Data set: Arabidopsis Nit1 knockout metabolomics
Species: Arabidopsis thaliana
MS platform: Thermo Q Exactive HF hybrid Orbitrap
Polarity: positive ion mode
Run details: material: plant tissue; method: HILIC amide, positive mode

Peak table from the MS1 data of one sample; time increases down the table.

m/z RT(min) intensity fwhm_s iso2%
126.1368 7.03 2.6e6 3 -
119.0834 7.03 1.2e6 3 -
474.1612 7.03 1.1e6 3 -
128.1402 7.03 1.1e6 3 -
86.0965 7.04 2.5e6 2 -
222.1968 7.04 1.7e6 3 -
261.1562 7.05 1.0e6 4 -
118.0655 7.06 1.6e6 8 -
208.0140 7.06 2.8e6 3 13
441.1795 7.06 1.3e6 3 -
146.1653 7.07 6.5e6 12 -
62.0603 7.10 2.4e6 1 -
354.1189 7.11 6.1e6 2 2
332.1345 7.11 2.3e6 7 3
392.0747 7.11 1.9e6 3 7
207.0654 7.11 1.4e6 2 -
290.0640 7.11 1.2e6 3 6
88.0758 7.12 6.8e6 12 -
146.0636 7.12 5.4e6 11 -
194.1179 7.12 1.2e6 4 -
118.0656 7.13 1.0e6 3 -
232.1199 7.13 9.1e5 20 -
440.1769 7.14 1.4e6 3 -
461.1061 7.14 9.3e5 3 8
129.1216 7.16 5.8e6 3 -
131.1293 7.16 2.7e6 16 -
342.1414 7.17 3.1e6 3 -
326.1448 7.17 2.0e6 3 -
380.0973 7.17 1.7e6 3 -
396.1771 7.17 1.7e6 2 -
530.2451 7.17 1.1e6 2 -
88.0759 7.18 6.7e6 3 -
252.2074 7.18 4.7e6 2 -
74.0965 7.18 3.9e6 5 -
374.1451 7.18 1.7e6 3 -
118.0864 7.19 7.1e6 4 -
146.0604 7.19 3.7e6 2 -
325.1398 7.19 2.7e6 2 -
793.3299 7.19 1.2e6 3 14
323.0565 7.20 2.0e6 3 8
100.0758 7.21 5.7e6 15 -
386.1307 7.22 5.2e6 2 9
224.0776 7.22 4.5e6 2 8
576.2295 7.22 2.5e6 2 -
335.0742 7.22 2.2e6 5 9
541.9996 7.22 2.0e6 2 27
483.1141 7.22 1.4e6 2 -
504.0433 7.22 1.4e6 2 23
466.0877 7.22 9.9e5 2 -
256.2022 7.23 1.7e6 2 -
320.0760 7.26 9.8e5 2 -
282.1201 7.26 6.7e6 2 -
74.0965 7.26 3.6e6 7 -
217.1186 7.26 2.6e6 3 -
215.0505 7.26 2.3e6 2 -
146.0813 7.26 1.6e6 8 -
88.0758 7.27 6.4e6 6 -
146.1653 7.27 6.0e6 6 -
522.2010 7.27 3.8e6 3 -
176.0110 7.27 3.7e6 3 9
469.2299 7.27 1.4e6 4 -
100.0758 7.28 5.2e6 3 -
174.0352 7.29 7.1e6 3 5
158.0612 7.29 3.7e6 3 -
133.0320 7.29 3.2e6 3 -
70.0653 7.30 6.3e6 3 -
118.0686 7.30 5.3e6 3 -
305.1211 7.30 3.9e6 2 -
271.1512 7.30 3.3e6 2 -
300.0484 7.30 1.0e6 3 -
123.0554 7.31 3.0e6 3 -
279.1109 7.31 1.1e6 5 -
250.1475 7.32 8.0e6 3 4
288.1035 7.33 7.8e6 3 8
422.1662 7.33 6.2e6 4 4
272.1294 7.33 1.0e6 2 -
225.0760 7.34 2.2e6 3 -
207.0654 7.34 1.1e6 3 -
443.0955 7.34 6.1e6 4 7
427.1212 7.34 1.7e6 8 -
432.1868 7.34 1.5e6 3 -
309.0407 7.35 2.2e6 3 -
106.2690 7.35 9.6e5 3 -
414.1625 7.35 9.1e5 3 -
263.0531 7.36 6.8e6 2 7
146.0636 7.36 6.6e6 13 -
244.2135 7.36 3.8e6 2 -
543.1481 7.36 1.9e6 2 -
247.0792 7.36 1.7e6 2 -
271.0691 7.36 1.0e6 3 -
221.0309 7.37 4.1e6 9 -
197.0325 7.37 2.3e6 3 -
246.1339 7.37 1.1e6 7 -
175.1192 7.37 1.1e6 9 -
100.0758 7.37 5.5e6 8 -
127.0391 7.37 2.5e6 4 -
88.0758 7.39 6.1e6 3 -
284.0899 7.39 3.2e6 6 -
234.0200 7.39 3.1e6 7 -
380.0775 7.39 2.8e6 3 -
227.0431 7.39 2.7e6 2 -
379.0829 7.39 2.4e6 3 -
181.0584 7.39 1.8e6 3 -
237.0640 7.39 1.8e6 3 -
111.0554 7.39 1.3e6 3 -
435.0305 7.39 1.1e6 3 -
364.1038 7.39 9.3e5 4 -
85.0285 7.40 2.9e6 5 -
248.0324 7.40 2.2e6 3 -
160.0970 7.40 1.3e6 3 -
215.1026 7.41 9.4e5 3 -
253.0588 7.43 4.6e6 4 8
85.0285 7.43 3.5e6 2 -
398.0781 7.43 2.1e6 4 -
237.0847 7.43 2.0e6 3 -
198.0975 7.43 7.1e6 13 -
305.1210 7.43 4.0e6 3 -
127.0391 7.43 3.5e6 9 -
405.1163 7.43 2.3e6 4 -
163.0603 7.43 1.9e6 12 -
291.1667 7.43 1.5e6 10 -
519.1484 7.43 1.2e6 5 -
246.0199 7.43 1.1e6 3 -
268.1160 7.43 9.5e5 7 -
244.0795 7.44 2.6e6 4 -
219.0394 7.44 1.9e6 4 -
553.1801 7.44 1.9e6 2 -
97.0286 7.44 1.4e6 12 -
359.0856 7.44 1.3e6 3 -
498.2188 7.44 9.4e5 5 -
85.0285 7.45 3.3e6 4 -
84.0445 7.45 1.6e6 17 -
200.0324 7.45 1.1e6 3 -
356.1569 7.45 3.7e6 3 -
116.0708 7.45 3.7e6 3 -
383.1165 7.45 3.2e6 6 -
124.0871 7.45 2.8e6 3 -
130.0500 7.45 2.4e6 3 -
184.0584 7.45 9.8e5 3 -
214.0749 7.46 7.0e6 3 5
236.0565 7.46 5.0e6 3 -
72.0445 7.46 4.1e6 2 -
201.1713 7.46 2.5e6 2 -
274.0125 7.46 2.2e6 3 -
64.0160 7.47 9.1e5 2 -
88.0758 7.48 5.7e6 6 -
134.0813 7.48 3.6e6 5 -
74.0965 7.48 3.4e6 6 -
249.0374 7.48 1.8e6 10 -
394.2012 7.48 1.7e6 4 -
280.0221 7.48 9.8e5 2 -
228.1708 7.48 9.2e5 3 -
339.0482 7.50 8.1e6 3 6
323.0741 7.50 5.8e6 2 -
401.0487 7.50 3.0e6 2 -
553.1802 7.50 2.7e6 3 11
512.0098 7.50 2.2e6 3 20
537.2062 7.50 2.1e6 5 -
147.0897 7.50 2.0e6 3 -
527.9838 7.50 1.8e6 3 27
385.0747 7.50 1.6e6 2 -
199.1808 7.50 1.4e6 2 -
277.1221 7.50 1.3e6 3 -
385.0537 7.50 1.2e6 3 -
268.1159 7.50 9.6e5 2 -
85.0286 7.51 3.6e6 3 -
380.1193 7.51 1.5e6 2 -
314.1450 7.51 1.3e6 4 -
237.0874 7.51 1.3e6 2 -
404.1558 7.51 1.1e6 2 -
142.0865 7.51 1.0e6 3 -
310.1289 7.51 9.1e5 2 -
328.1395 7.52 7.8e6 2 -
452.0719 7.52 7.5e6 3 11
145.0497 7.52 5.3e6 11 -
490.0279 7.52 4.7e6 3 22
353.1713 7.52 4.6e6 2 -
246.1339 7.52 3.9e6 2 -
142.0687 7.52 3.4e6 2 13
240.1268 7.52 2.9e6 3 -
139.0391 7.52 2.7e6 3 -
410.0710 7.52 2.4e6 3 14
474.0540 7.52 2.0e6 3 14
286.1501 7.52 1.9e6 3 -
394.0970 7.52 1.9e6 3 -
245.1499 7.52 1.8e6 2 -
96.0809 7.52 1.6e6 2 -
204.0869 7.52 1.4e6 3 -
318.1187 7.52 1.3e6 3 -
196.0641 7.52 1.2e6 3 -
192.0514 7.52 1.2e6 3 -
147.0765 7.52 1.2e6 3 -
188.1284 7.52 1.2e6 3 -
97.0888 7.52 1.2e6 2 -
74.0602 7.52 1.1e6 26 -
284.0625 7.52 1.1e6 2 -
219.1342 7.52 1.0e6 3 -
339.0936 7.52 1.0e6 2 -
149.0632 7.52 1.0e6 3 -
184.0736 7.52 9.5e5 3 -
497.1297 7.52 9.2e5 2 -
158.0814 7.53 2.9e6 2 -
378.1399 7.53 2.3e6 3 -
120.0657 7.53 2.1e6 3 -
203.1393 7.53 1.6e6 2 -
176.0919 7.53 9.2e5 2 -
178.0535 7.53 9.2e5 2 -
280.1759 7.53 7.1e6 3 -
102.0551 7.53 2.6e6 3 -
510.1824 7.53 2.3e6 3 -
217.1186 7.53 1.3e6 2 -
383.0954 7.54 7.4e6 2 -
349.0900 7.54 6.2e6 2 6
133.1166 7.54 5.4e6 2 -
299.0557 7.54 5.1e6 2 12
333.1163 7.54 4.1e6 3 -
531.1118 7.54 2.6e6 2 -
249.0374 7.54 2.4e6 2 -
271.0218 7.54 2.2e6 2 -
565.1358 7.54 1.3e6 2 -
182.0815 7.55 4.8e6 2 -
133.1104 7.55 1.1e6 2 -
146.1653 7.55 2.8e6 2 -
236.1318 7.56 7.5e6 2 -
291.1054 7.56 6.6e6 8 -
308.1222 7.56 3.8e6 1 -
130.0864 7.56 3.6e6 2 -
414.1045 7.56 2.9e6 2 -
375.1531 7.56 2.5e6 2 -
220.0641 7.56 2.4e6 2 -
321.0376 7.56 1.8e6 2 -
257.1168 7.56 1.8e6 2 -
242.0462 7.56 1.6e6 2 -
211.0694 7.56 1.3e6 1 -
549.1620 7.56 1.2e6 2 -
527.1800 7.56 1.1e6 4 -
258.1139 7.57 3.2e6 2 -
329.1379 7.57 1.8e6 2 -
315.1225 7.57 1.4e6 1 -
289.0898 7.57 1.1e6 1 -
445.0924 7.57 1.1e6 1 -
72.0809 7.57 7.2e6 2 -
64.0160 7.58 4.3e6 2 -
497.9940 7.58 3.6e6 4 19
274.0901 7.58 1.8e6 3 -
160.0346 7.58 7.0e6 2 -
90.9768 7.58 6.0e6 2 -
162.0503 7.58 2.5e6 2 -
226.9517 7.58 2.1e6 3 -
550.0076 7.58 2.0e6 2 -
182.0612 7.58 1.0e6 4 -
236.0718 7.59 4.0e6 3 -
158.9643 7.59 1.1e6 2 -
64.0160 7.60 6.8e6 3 -
256.0228 7.60 6.1e6 3 -
180.0745 7.60 1.6e6 4 -
200.9749 7.60 9.8e5 3 -
195.0243 7.60 9.3e5 3 -
242.9856 7.60 9.2e5 3 -
221.0035 7.61 7.0e6 5 -
132.0479 7.61 6.8e6 4 -
138.0527 7.61 6.1e6 6 -
178.9928 7.61 6.0e6 5 -
72.0809 7.61 5.3e6 5 -
154.1679 7.61 2.8e6 4 -
197.0497 7.61 2.5e6 6 -
225.0348 7.61 2.2e6 5 -
182.0787 7.61 1.8e6 2 -
271.0405 7.61 1.2e6 5 -
150.9980 7.61 1.1e6 3 -
178.0357 7.62 8.0e6 6 -
90.9768 7.62 3.6e6 2 -
162.0585 7.63 5.3e6 7 -
198.0421 7.64 5.0e6 4 -
342.1763 7.64 3.4e6 5 -
240.0505 7.64 2.5e6 7 -
118.0322 7.64 2.4e6 5 -
130.0323 7.64 2.0e6 5 -
446.0223 7.64 1.9e6 4 -
286.1400 7.64 1.9e6 5 -
114.0375 7.64 1.9e6 6 -
218.0283 7.64 1.7e6 4 -
230.1584 7.64 1.6e6 4 -
199.0216 7.64 1.5e6 3 -
238.0923 7.64 1.3e6 3 -
190.0712 7.64 1.2e6 5 -
246.0975 7.64 1.1e6 3 -
308.1221 7.64 8.3e6 3 -
132.0479 7.64 8.3e6 3 4
87.0442 7.64 7.8e6 5 4
213.0372 7.64 5.8e6 5 -
445.0924 7.64 5.7e6 3 4
240.0844 7.64 5.2e6 3 -
315.1223 7.64 4.8e6 3 16
344.0837 7.64 4.7e6 5 -
168.0455 7.64 4.1e6 6 -
375.1530 7.64 3.5e6 3 -
276.0033 7.64 3.3e6 4 -
331.1003 7.64 3.2e6 5 -
170.0483 7.64 3.1e6 4 -
693.0719 7.64 2.6e6 3 11
347.0953 7.64 2.6e6 3 -
316.0830 7.64 2.3e6 3 -
289.0896 7.64 2.3e6 3 -
192.0302 7.64 2.1e6 5 -
294.1002 7.64 1.6e6 4 -
553.1197 7.64 1.6e6 2 -
87.0264 7.64 1.5e6 14 -
268.0795 7.64 1.5e6 3 -
366.0657 7.64 1.4e6 6 -
251.0170 7.64 1.3e6 3 -
84.0445 7.64 1.3e6 3 -
413.0691 7.64 1.3e6 3 -
128.0529 7.64 1.1e6 6 -
261.1272 7.64 1.0e6 3 -
369.1443 7.64 1.0e6 2 -
453.1369 7.64 1.0e6 2 -
424.0403 7.64 9.3e5 6 -
575.1014 7.64 9.3e5 4 -
243.0478 7.65 7.9e6 3 52
160.0969 7.65 6.3e6 6 -
319.1003 7.65 5.0e6 5 -
468.0044 7.65 4.9e6 6 -
211.0692 7.65 2.7e6 3 -
257.0634 7.65 2.6e6 3 -
210.0376 7.65 2.6e6 3 -
330.1160 7.65 2.3e6 4 -
117.0678 7.65 2.1e6 5 -
235.0690 7.65 1.8e6 3 -
205.0684 7.65 1.7e6 3 -
217.0507 7.65 1.4e6 5 -
441.0672 7.65 1.2e6 4 -
228.0847 7.65 1.2e6 3 -
189.1235 7.65 1.0e6 5 -
275.0674 7.65 6.4e6 2 -
86.0602 7.65 6.3e6 4 -
316.1606 7.65 3.7e6 5 -
182.0306 7.65 2.9e6 6 -
375.0905 7.65 1.9e6 3 -
218.0460 7.65 1.8e6 3 -
128.0707 7.65 1.3e6 15 -
319.1293 7.65 1.3e6 3 -
297.1062 7.65 1.1e6 3 -
69.0337 7.65 1.0e6 4 -
298.1149 7.65 1.0e6 2 -
332.1340 7.65 9.4e5 2 -
299.1341 7.65 9.3e5 5 -
218.1026 7.66 2.6e6 5 -
85.0285 7.66 2.3e6 5 -
127.0392 7.66 1.9e6 5 -
257.1167 7.66 1.9e6 4 -
368.0777 7.66 1.2e6 3 -
101.0599 7.66 1.1e6 5 -
137.0810 7.66 1.1e6 4 -
250.0148 7.67 8.1e6 3 -
116.0746 7.67 7.5e6 5 -
116.0765 7.67 3.0e6 2 -
163.0603 7.67 1.7e6 3 -
221.0636 7.67 1.2e6 3 -
225.0760 7.67 9.0e5 2 -
244.0794 7.67 7.2e6 3 -
175.1405 7.67 4.7e6 2 -
219.0265 7.67 4.3e6 2 -
349.1110 7.67 2.4e6 4 -
80.2772 7.67 2.0e6 3 -
239.1029 7.67 1.5e6 2 -
224.0770 7.67 1.4e6 2 -
390.1376 7.67 1.3e6 3 -
80.2787 7.67 1.2e6 3 -
100.0758 7.68 6.6e6 7 -
263.0741 7.68 6.6e6 3 -
66.1157 7.68 1.8e6 2 -
444.1151 7.68 1.7e6 4 -
225.0850 7.68 1.4e6 2 -
68.1298 7.68 1.3e6 2 -
177.0872 7.68 9.2e5 3 -
154.1557 7.69 2.5e6 3 -
187.0369 7.69 5.9e6 3 -
74.0966 7.69 4.8e6 6 -
124.0395 7.69 4.8e6 1 -
113.0000 7.69 3.5e6 2 -
209.0189 7.69 2.4e6 3 -
163.0901 7.69 2.1e6 21 -
102.1279 7.69 1.2e6 48 -
113.1075 7.69 1.1e6 11 -
227.1393 7.70 8.0e6 5 -
337.0899 7.70 7.9e6 4 5
469.1823 7.70 6.8e6 2 -
491.1642 7.70 5.6e6 2 -
263.0566 7.70 2.3e6 6 -
131.1293 7.70 2.1e6 8 -
159.0766 7.70 1.4e6 5 -
161.0382 7.70 1.1e6 2 -
255.0591 7.70 1.1e6 2 -
385.1171 7.71 8.2e6 2 -
100.0758 7.71 6.9e6 9 -
302.1351 7.71 5.6e6 3 -
423.0728 7.71 5.0e6 2 -
300.1657 7.71 4.0e6 2 -
272.1343 7.71 3.4e6 2 -
